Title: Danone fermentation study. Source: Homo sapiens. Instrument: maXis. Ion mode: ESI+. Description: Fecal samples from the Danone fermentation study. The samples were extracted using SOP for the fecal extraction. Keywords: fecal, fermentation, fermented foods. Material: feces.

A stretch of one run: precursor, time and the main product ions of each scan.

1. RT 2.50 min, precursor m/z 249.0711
**+++ (>20%)** 249.0742
**++ (5-20%)** 105.0276; 121.0229; 152.0417; 189.0868; 197.1296; 215.1246; 227.0452; 231.1847
**+ (<5%)** 95.0472; 119.0720; 146.1080; 175.0947; 184.0914; 195.1374; 212.0306; 223.0408; 227.0892

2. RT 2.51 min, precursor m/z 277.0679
**+++ (>20%)** 277.0690
**++ (5-20%)** 99.0428; 129.0480; 135.0502; 137.0951; 144.1222; 147.0746; 160.0741; 163.0703; 167.1174; 192.9286; 200.0928; 201.0944; 221.1242; 259.0865; 259.1596; 261.0781; 265.0756

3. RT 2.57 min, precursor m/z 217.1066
**+++ (>20%)** 105.0331; 111.0415; 155.0649; 173.0820; 215.0253; 217.1080
**++ (5-20%)** 79.0572; 83.0482; 97.0638; 101.0568; 123.1185; 131.0562; 136.0397; 145.0990; 159.0831; 194.0891; 197.0105; 199.1338

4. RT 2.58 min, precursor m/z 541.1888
**+++ (>20%)** 337.1049; 541.1874
**++ (5-20%)** 156.0118; 181.0470; 189.0516; 234.0880; 267.0814; 267.1480; 281.1414; 282.1157; 295.1502; 329.0824; 338.1049; 481.1781; 523.2833; 525.3048; 539.2071; 539.2728

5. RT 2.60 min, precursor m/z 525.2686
**+++ (>20%)** 283.1572; 525.2665
**++ (5-20%)** 133.0840; 179.0816; 252.1593; 258.1542; 267.1591; 281.0977; 281.1325; 284.1543; 307.1427; 327.0872; 337.0930; 338.1078; 339.1029; 349.1493; 365.1409; 412.1786

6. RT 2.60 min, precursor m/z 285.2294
**+++ (>20%)** 156.0121
**++ (5-20%)** 92.0493; 108.0440; 112.0873; 157.0149; 285.2321
**+ (<5%)** 130.0175; 140.1335; 181.1221; 193.0464; 195.0621; 207.1371; 209.1116; 210.1328; 265.1453; 266.1401; 267.1575; 268.1526

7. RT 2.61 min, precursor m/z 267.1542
**+++ (>20%)** 267.1562
**+ (<5%)** 85.0637; 95.0469; 112.0403; 123.0801; 131.0680; 136.9051; 149.0983; 152.0335; 180.1366; 205.0352; 209.1105; 210.1236; 231.1040; 239.1009; 248.1668; 249.1463; 265.1323

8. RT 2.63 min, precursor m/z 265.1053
**+++ (>20%)** 112.9885; 123.0897; 129.0538; 137.1125; 143.0859; 175.0769; 191.0697; 200.0408; 201.1403; 202.0482; 207.1063; 211.1366; 219.0690; 241.0484; 244.1200; 256.0987; 257.1482; 263.1246

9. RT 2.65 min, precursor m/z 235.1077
**+++ (>20%)** 191.0811; 235.1044
**++ (5-20%)** 81.0731; 109.0270; 117.9966; 130.0665; 149.0506; 151.0533; 157.0951; 173.0782; 176.0738; 184.0689; 192.0901; 202.0249; 206.0114; 217.0362; 217.0994; 224.0821

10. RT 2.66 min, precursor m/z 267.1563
**+++ (>20%)** 267.1569
**++ (5-20%)** 141.0892; 249.1120; 265.1400
**+ (<5%)** 105.0463; 126.0528; 139.1236; 171.0817; 181.0505; 187.0734; 189.0486; 189.1332; 191.1086; 200.0408; 204.0410; 215.0293; 221.0806; 257.0309

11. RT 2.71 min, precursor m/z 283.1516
**+++ (>20%)** 112.0856; 123.0415; 181.0478; 283.1511
**++ (5-20%)** 80.0222; 113.0898; 124.0469; 149.0320; 151.1174; 167.0672; 183.1097; 225.1088; 237.0257; 247.1295; 265.1390; 266.1398; 281.1481
**+ (<5%)** 184.0958

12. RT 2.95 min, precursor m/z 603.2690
**+++ (>20%)** 245.0690; 263.0798; 415.1634; 416.1681
**++ (5-20%)** 227.0588; 433.1738
**+ (<5%)** 209.0486; 246.0743; 264.0837; 281.0894; 365.1358; 417.1657
